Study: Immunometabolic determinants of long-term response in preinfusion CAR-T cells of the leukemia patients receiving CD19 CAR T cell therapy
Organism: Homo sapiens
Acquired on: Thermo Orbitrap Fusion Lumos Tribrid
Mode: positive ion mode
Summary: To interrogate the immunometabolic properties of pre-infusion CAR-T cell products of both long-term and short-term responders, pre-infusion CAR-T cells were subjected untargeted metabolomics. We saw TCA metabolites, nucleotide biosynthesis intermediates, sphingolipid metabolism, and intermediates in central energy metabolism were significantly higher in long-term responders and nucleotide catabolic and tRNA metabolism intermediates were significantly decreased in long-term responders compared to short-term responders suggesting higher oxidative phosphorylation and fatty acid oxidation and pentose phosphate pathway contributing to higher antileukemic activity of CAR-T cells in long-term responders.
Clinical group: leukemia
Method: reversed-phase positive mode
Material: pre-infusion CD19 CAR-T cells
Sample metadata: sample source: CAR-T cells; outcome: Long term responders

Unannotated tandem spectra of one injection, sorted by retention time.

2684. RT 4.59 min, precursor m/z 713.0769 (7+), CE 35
intense, > 30 %: 660.5500	660.7503	666.1490	666.3496	710.7943	710.9367	711.0810	711.2236	713.0800	814.4189	814.5859	814.7534	814.9199	815.0881	830.9086	831.4092
moderate, 5–30 %: 710.6513	780.1503

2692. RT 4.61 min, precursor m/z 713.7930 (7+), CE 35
intense, > 30 %: 710.9351	711.0784	713.7940	814.4160	814.5830	814.7504	814.9176
moderate, 5–30 %: 660.5490	660.7494	660.9487	666.3481	666.5476	710.7898	779.8973	815.0847	815.2509	830.9053	831.4072

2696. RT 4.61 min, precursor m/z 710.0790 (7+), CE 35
intense, > 30 %: 710.0795
moderate, 5–30 %: 226.1185	616.7906	655.7479	656.1481	661.3469	661.5488	694.9313	707.2199	707.3633	707.5060	707.7932	810.4162	810.5828	810.7509	810.9163	830.9068	831.4047

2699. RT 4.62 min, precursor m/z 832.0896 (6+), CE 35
intense, > 30 %: 832.0910
faint, ≤ 5 %: 178.2824	213.0868	226.1192	240.1347	244.1289	344.1289	544.2083	779.8940	804.1601	826.4266	828.4211	829.2538	829.4178	935.9768	977.3008	977.4955	1145.5942

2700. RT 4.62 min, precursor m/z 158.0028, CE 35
intense, > 30 %: 78.9969	97.0074	106.9918	125.0025
moderate, 5–30 %: 60.9863	112.0755

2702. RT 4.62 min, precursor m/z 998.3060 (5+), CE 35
intense, > 30 %: 998.3072
faint, ≤ 5 %: 178.2814	213.0876	226.1192	244.1290	320.2733	497.0945	662.4766	938.9786	942.7402	968.2507	977.3001	977.5025	994.2844	1014.4136	1150.3285	1154.0841	1306.1952

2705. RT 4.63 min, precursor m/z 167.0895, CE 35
intense, > 30 %: 84.9596	121.0841
moderate, 5–30 %: 56.9647	102.9702	104.0575

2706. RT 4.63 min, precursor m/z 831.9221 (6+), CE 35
intense, > 30 %: 831.9223
moderate, 5–30 %: 178.2817	178.2911	779.8978
faint, ≤ 5 %: 213.0868	226.1183	355.1624	442.2307	681.8487	751.3840	804.1638	824.7547	829.0939	907.4797	935.9767	936.4774	1039.8524	1401.8198

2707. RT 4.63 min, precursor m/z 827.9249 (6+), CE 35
intense, > 30 %: 827.9264
moderate, 5–30 %: 973.2731
faint, ≤ 5 %: 178.2839	213.0875	226.1187	240.1337	244.1301	442.2299	658.2877	770.1452	819.7589	820.5875	820.7560	824.9220	825.0824	825.2651	887.9637	1052.0769

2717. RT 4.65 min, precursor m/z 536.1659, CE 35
intense, > 30 %: 281.0513	299.0622
moderate, 5–30 %: 73.0466	91.0572	149.0449	167.0553	223.0635	239.0951	283.0303	344.9769	359.0296	415.0375	503.1093	519.1406
faint, ≤ 5 %: 225.0434

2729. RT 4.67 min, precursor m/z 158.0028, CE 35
intense, > 30 %: 78.9970	97.0076	106.9920	125.0026
moderate, 5–30 %: 60.9864	112.0757

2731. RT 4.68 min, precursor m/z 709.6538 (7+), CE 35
intense, > 30 %: 709.6555
moderate, 5–30 %: 707.3636	779.0190	779.2197	793.0259	793.2269	793.4281	810.5837	810.7499	810.9178	831.4091	886.3624	887.9631	888.4665
faint, ≤ 5 %: 226.1186	661.5491	707.0831	887.3661

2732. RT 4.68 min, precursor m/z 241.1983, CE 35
intense, > 30 %: 75.0260	93.0366	241.1987
moderate, 5–30 %: 115.0575	213.1672

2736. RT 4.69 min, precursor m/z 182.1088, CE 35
intense, > 30 %: 119.0766	136.1031
moderate, 5–30 %: 94.0732	117.0609	120.0763	123.0716	147.0716	165.0822

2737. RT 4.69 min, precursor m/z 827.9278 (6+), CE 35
intense, > 30 %: 827.9288
moderate, 5–30 %: 226.1184	886.3640	888.4673	973.0210	973.5247	991.0353	991.5344	991.7812
faint, ≤ 5 %: 178.2831	213.0870	658.2867	825.0989	825.5897	922.2862	991.2770	1019.2997	1105.5493

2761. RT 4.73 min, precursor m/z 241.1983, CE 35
intense, > 30 %: 75.0260	93.0365	241.1985
moderate, 5–30 %: 213.1672
faint, ≤ 5 %: 115.0573

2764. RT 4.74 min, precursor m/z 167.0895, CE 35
intense, > 30 %: 84.9597	121.0842
moderate, 5–30 %: 56.9647	102.9703	104.0576

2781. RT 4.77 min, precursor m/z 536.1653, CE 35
intense, > 30 %: 281.0514	299.0622
moderate, 5–30 %: 73.0466	91.0572	149.0449	167.0551	223.0641	225.0431	283.0310	344.9767	359.0289	415.0370	503.1089	519.1399	536.1663
faint, ≤ 5 %: 239.0951

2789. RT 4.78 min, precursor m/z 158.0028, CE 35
intense, > 30 %: 78.9970	97.0076	106.9919	125.0026
moderate, 5–30 %: 112.0756
faint, ≤ 5 %: 120.0236

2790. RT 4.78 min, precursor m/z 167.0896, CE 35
intense, > 30 %: 84.9596	121.0841
moderate, 5–30 %: 56.9647	102.9703	104.0576
faint, ≤ 5 %: 79.0541

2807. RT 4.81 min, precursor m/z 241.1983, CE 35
intense, > 30 %: 75.0260	93.0366	241.1988
moderate, 5–30 %: 115.0573	213.1673
faint, ≤ 5 %: 81.0699

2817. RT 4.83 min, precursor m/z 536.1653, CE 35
intense, > 30 %: 281.0513	299.0622
moderate, 5–30 %: 73.0467	91.0573	149.0449	167.0553	221.0845	223.0642	225.0429	283.0311	344.9770	359.0298	415.0376	503.1085	519.1411	536.1664
faint, ≤ 5 %: 239.0950

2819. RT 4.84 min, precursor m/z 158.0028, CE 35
intense, > 30 %: 78.9970	97.0076	106.9920	125.0026
moderate, 5–30 %: 60.9864
faint, ≤ 5 %: 112.0757	120.0236

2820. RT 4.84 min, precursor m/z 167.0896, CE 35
intense, > 30 %: 84.9597	121.0842
moderate, 5–30 %: 56.9647	102.9703	104.0576

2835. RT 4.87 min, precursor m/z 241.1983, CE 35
intense, > 30 %: 75.0260	93.0366	241.1988
moderate, 5–30 %: 115.0573	134.9998	213.1670

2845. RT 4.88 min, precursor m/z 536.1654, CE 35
intense, > 30 %: 299.0621
moderate, 5–30 %: 73.0466	91.0572	149.0449	167.0553	239.0952	281.0510	283.0300	344.9769	359.0294	415.0377	503.1087	519.1403
faint, ≤ 5 %: 225.0433

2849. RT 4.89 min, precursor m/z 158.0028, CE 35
intense, > 30 %: 78.9968	97.0074	106.9918	125.0024
faint, ≤ 5 %: 60.9862	112.0755

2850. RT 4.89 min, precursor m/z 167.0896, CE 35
intense, > 30 %: 84.9595	121.0840
moderate, 5–30 %: 56.9647	102.9702	104.0574

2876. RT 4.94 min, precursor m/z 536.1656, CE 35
intense, > 30 %: 281.0514	299.0621	503.1083
moderate, 5–30 %: 73.0466	91.0574	149.0449	167.0552	225.0426	239.0959	283.0296	344.9768	359.0293	415.0371	519.1393
faint, ≤ 5 %: 221.0848

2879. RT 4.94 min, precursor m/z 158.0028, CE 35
intense, > 30 %: 78.9968	97.0074	106.9918	125.0024
moderate, 5–30 %: 60.9863	112.0754
faint, ≤ 5 %: 95.0854	120.0235

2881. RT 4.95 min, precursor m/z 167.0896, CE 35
intense, > 30 %: 84.9596	121.0841
moderate, 5–30 %: 56.9647	102.9702	104.0575

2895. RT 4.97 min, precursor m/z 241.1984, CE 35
intense, > 30 %: 75.0261	93.0366	241.1989
moderate, 5–30 %: 115.0574	213.1671

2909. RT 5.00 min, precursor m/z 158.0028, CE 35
intense, > 30 %: 78.9969	97.0074	106.9918	125.0024
moderate, 5–30 %: 112.0755
faint, ≤ 5 %: 60.9863

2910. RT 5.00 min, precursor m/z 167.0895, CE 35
intense, > 30 %: 84.9596	121.0841
moderate, 5–30 %: 56.9647	102.9702	104.0575
faint, ≤ 5 %: 79.0541

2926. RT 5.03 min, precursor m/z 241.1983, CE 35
intense, > 30 %: 75.0260	93.0366	241.1988
moderate, 5–30 %: 115.0574	213.1671
faint, ≤ 5 %: 59.0311	81.0698

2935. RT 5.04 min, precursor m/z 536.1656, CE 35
intense, > 30 %: 281.0513	299.0620
moderate, 5–30 %: 73.0466	91.0573	149.0448	167.0553	221.0847	223.0638	225.0432	239.0953	283.0314	344.9769	359.0288	415.0371	503.1078	519.1397
faint, ≤ 5 %: 536.1670

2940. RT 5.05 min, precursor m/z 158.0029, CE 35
intense, > 30 %: 78.9969	97.0075	106.9920	125.0026
moderate, 5–30 %: 60.9864	112.0756
faint, ≤ 5 %: 70.0651	120.0238

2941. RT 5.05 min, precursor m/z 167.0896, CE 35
intense, > 30 %: 84.9597	121.0842
moderate, 5–30 %: 56.9647	102.9703	104.0576
faint, ≤ 5 %: 79.0542

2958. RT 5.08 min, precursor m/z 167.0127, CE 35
intense, > 30 %: 84.9596	121.0841
moderate, 5–30 %: 56.9647	102.9702	104.0575
faint, ≤ 5 %: 79.0541

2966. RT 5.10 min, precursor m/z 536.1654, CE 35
intense, > 30 %: 149.0448	281.0512	299.0620
moderate, 5–30 %: 73.0466	91.0571	167.0553	221.0843	223.0638	225.0430	239.0952	283.0307	344.9769	359.0291	415.0374	503.1079	519.1396	536.1655
faint, ≤ 5 %: 341.0174

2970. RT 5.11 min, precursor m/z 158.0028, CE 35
intense, > 30 %: 78.9969	97.0075	106.9919	125.0025
moderate, 5–30 %: 60.9864	112.0756
faint, ≤ 5 %: 120.0236

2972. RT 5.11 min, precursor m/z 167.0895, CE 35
intense, > 30 %: 84.9597	121.0843
moderate, 5–30 %: 56.9648	102.9703	104.0577

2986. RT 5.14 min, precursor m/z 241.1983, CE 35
intense, > 30 %: 75.0260	93.0365	241.1984
moderate, 5–30 %: 115.0573	116.0524	213.1671
faint, ≤ 5 %: 134.9994

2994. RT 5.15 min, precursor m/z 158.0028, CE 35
intense, > 30 %: 78.9969	97.0074	106.9918	125.0024
moderate, 5–30 %: 60.9863	112.0755	120.0234

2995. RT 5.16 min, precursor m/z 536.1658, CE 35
intense, > 30 %: 281.0512	299.0621	503.1082
moderate, 5–30 %: 73.0466	91.0571	149.0448	167.0552	223.0631	239.0947	283.0308	344.9769	359.0292	415.0372	519.1399	536.1661
faint, ≤ 5 %: 221.0846	225.0427

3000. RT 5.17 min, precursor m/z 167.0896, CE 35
intense, > 30 %: 84.9596	121.0842
moderate, 5–30 %: 56.9647	102.9703	104.0576

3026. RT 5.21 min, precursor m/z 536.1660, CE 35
intense, > 30 %: 281.0513	299.0621
moderate, 5–30 %: 73.0466	91.0572	149.0449	167.0553	221.0842	225.0427	239.0950	283.0310	344.9769	359.0290	415.0371	503.1084	519.1382

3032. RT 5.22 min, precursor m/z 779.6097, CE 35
intense, > 30 %: 779.6124
moderate, 5–30 %: 260.1070	661.4097	725.9308	726.4008	726.5098	726.6207	726.7327	726.8435	726.9517	727.0666	761.5876	777.9767	778.0670

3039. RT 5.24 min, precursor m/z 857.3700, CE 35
intense, > 30 %: 857.3723
moderate, 5–30 %: 178.2793	178.2894	260.1070	661.4089	725.9302	726.4312	789.9775	790.4794	817.0715	817.1974	817.3215	817.4482	817.5714	854.0052	854.5117	855.3704

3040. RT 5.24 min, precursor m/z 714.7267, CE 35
intense, > 30 %: 714.7289
moderate, 5–30 %: 178.2885	653.9589	654.0596	654.1598	654.3599	654.4599	678.7206	709.8109	713.1461
faint, ≤ 5 %: 678.3837	710.8936	710.9751	712.9771	713.0649

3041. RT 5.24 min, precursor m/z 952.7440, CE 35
intense, > 30 %: 952.7474
faint, ≤ 5 %: 933.7983	941.1770	944.0779	944.8522	946.0815	946.1896	947.5309	947.7377	947.8525	948.2979	950.4122	950.5261	950.6343	950.7434	950.8572	950.9689	951.0833

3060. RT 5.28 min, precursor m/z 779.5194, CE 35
intense, > 30 %: 779.5225
moderate, 5–30 %: 178.2808	178.2907	187.1445	260.1070	661.9105	725.9302	726.4291	726.6174	726.7330	726.9313	727.0660	761.5875	761.7505	775.3361

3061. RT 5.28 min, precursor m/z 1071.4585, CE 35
intense, > 30 %: 1071.4630
moderate, 5–30 %: 178.2880	1069.4614	1069.5864
faint, ≤ 5 %: 178.2785	260.1068	909.8554	910.1794	1006.4933	1039.3226	1063.5891	1064.3394	1064.4647	1065.0991	1069.3468

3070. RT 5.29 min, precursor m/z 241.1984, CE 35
intense, > 30 %: 75.0260	93.0365	241.1984
moderate, 5–30 %: 115.0572	213.1669

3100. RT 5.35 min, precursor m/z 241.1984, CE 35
intense, > 30 %: 75.0260	93.0365	241.1986
moderate, 5–30 %: 115.0573	213.1671

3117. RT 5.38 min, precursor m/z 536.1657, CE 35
intense, > 30 %: 281.0515	299.0622
moderate, 5–30 %: 73.0466	91.0571	149.0449	167.0553	283.0308	344.9770	359.0294	415.0373	503.1092	519.1398
faint, ≤ 5 %: 221.0849	225.0431	239.0947

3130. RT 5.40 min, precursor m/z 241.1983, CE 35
intense, > 30 %: 75.0260	93.0366	241.1987
moderate, 5–30 %: 115.0573	213.1672

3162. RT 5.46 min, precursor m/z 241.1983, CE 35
intense, > 30 %: 75.0260	93.0366	241.1989
moderate, 5–30 %: 95.0856	115.0575	213.1677
faint, ≤ 5 %: 59.0312

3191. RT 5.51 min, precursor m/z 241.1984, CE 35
intense, > 30 %: 75.0261	93.0366	241.1988
moderate, 5–30 %: 115.0574
faint, ≤ 5 %: 213.1679

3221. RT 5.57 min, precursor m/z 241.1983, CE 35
intense, > 30 %: 75.0259	93.0365	241.1984
moderate, 5–30 %: 115.0572	213.1672

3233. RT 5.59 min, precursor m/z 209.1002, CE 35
intense, > 30 %: 121.0842
moderate, 5–30 %: 104.0576	163.0948	167.0898

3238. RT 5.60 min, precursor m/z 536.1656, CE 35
intense, > 30 %: 281.0518	299.0623	503.1091
moderate, 5–30 %: 73.0466	91.0573	149.0448	167.0554	221.0844	239.0948	283.0307	344.9772	359.0292	415.0378	519.1402	536.1627

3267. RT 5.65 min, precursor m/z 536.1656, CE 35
intense, > 30 %: 281.0514	299.0622
moderate, 5–30 %: 73.0466	91.0572	149.0450	167.0554	221.0845	239.0952	344.9768	359.0286	415.0376	503.1091	519.1398	536.1671
faint, ≤ 5 %: 223.0640

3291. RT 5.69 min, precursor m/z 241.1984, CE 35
intense, > 30 %: 75.0260	93.0366	241.1989
moderate, 5–30 %: 115.0574	116.0527	213.1676
faint, ≤ 5 %: 55.0542

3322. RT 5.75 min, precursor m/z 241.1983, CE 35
intense, > 30 %: 75.0260	93.0366	241.1987
moderate, 5–30 %: 115.0573	213.1672
faint, ≤ 5 %: 95.0855

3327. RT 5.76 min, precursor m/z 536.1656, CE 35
intense, > 30 %: 281.0513	299.0622
moderate, 5–30 %: 73.0467	91.0572	149.0449	167.0554	225.0430	283.0307	344.9769	359.0288	415.0370	503.1085	519.1395
faint, ≤ 5 %: 221.0845	223.0642	239.0952	341.0179	536.1690

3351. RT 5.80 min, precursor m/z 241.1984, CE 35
intense, > 30 %: 75.0260	93.0366	241.1988
moderate, 5–30 %: 115.0574	116.0526	213.1671
faint, ≤ 5 %: 81.0699

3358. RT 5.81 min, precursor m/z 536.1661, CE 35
intense, > 30 %: 281.0513	299.0622
moderate, 5–30 %: 73.0466	91.0572	149.0448	167.0554	221.0848	225.0432	344.9770	359.0291	415.0377	503.1085	519.1400
faint, ≤ 5 %: 223.0636	239.0952	283.0306

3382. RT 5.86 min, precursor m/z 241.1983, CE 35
intense, > 30 %: 75.0259	93.0365	241.1985
moderate, 5–30 %: 115.0571	213.1668

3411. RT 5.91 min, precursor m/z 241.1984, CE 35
intense, > 30 %: 75.0260	93.0365	241.1987
moderate, 5–30 %: 115.0573	213.1669
faint, ≤ 5 %: 119.0527

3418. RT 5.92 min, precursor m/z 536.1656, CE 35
intense, > 30 %: 281.0514	299.0621
moderate, 5–30 %: 73.0467	91.0573	149.0449	167.0553	223.0638	283.0313	344.9771	359.0292	415.0375	503.1085	519.1406
faint, ≤ 5 %: 221.0846	239.0952

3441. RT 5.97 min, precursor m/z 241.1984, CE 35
intense, > 30 %: 75.0260	93.0365	241.1985
moderate, 5–30 %: 115.0571	213.1673
faint, ≤ 5 %: 223.1159

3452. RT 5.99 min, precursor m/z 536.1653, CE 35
intense, > 30 %: 281.0516	299.0622	503.1086
moderate, 5–30 %: 73.0466	91.0572	149.0448	167.0553	223.0641	283.0308	344.9772	359.0298	415.0380	519.1405	536.1653
faint, ≤ 5 %: 221.0843

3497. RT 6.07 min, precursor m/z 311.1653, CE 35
intense, > 30 %: 311.1654
faint, ≤ 5 %: 58.9028	80.9636	109.1017	136.0621	177.8745	267.8566
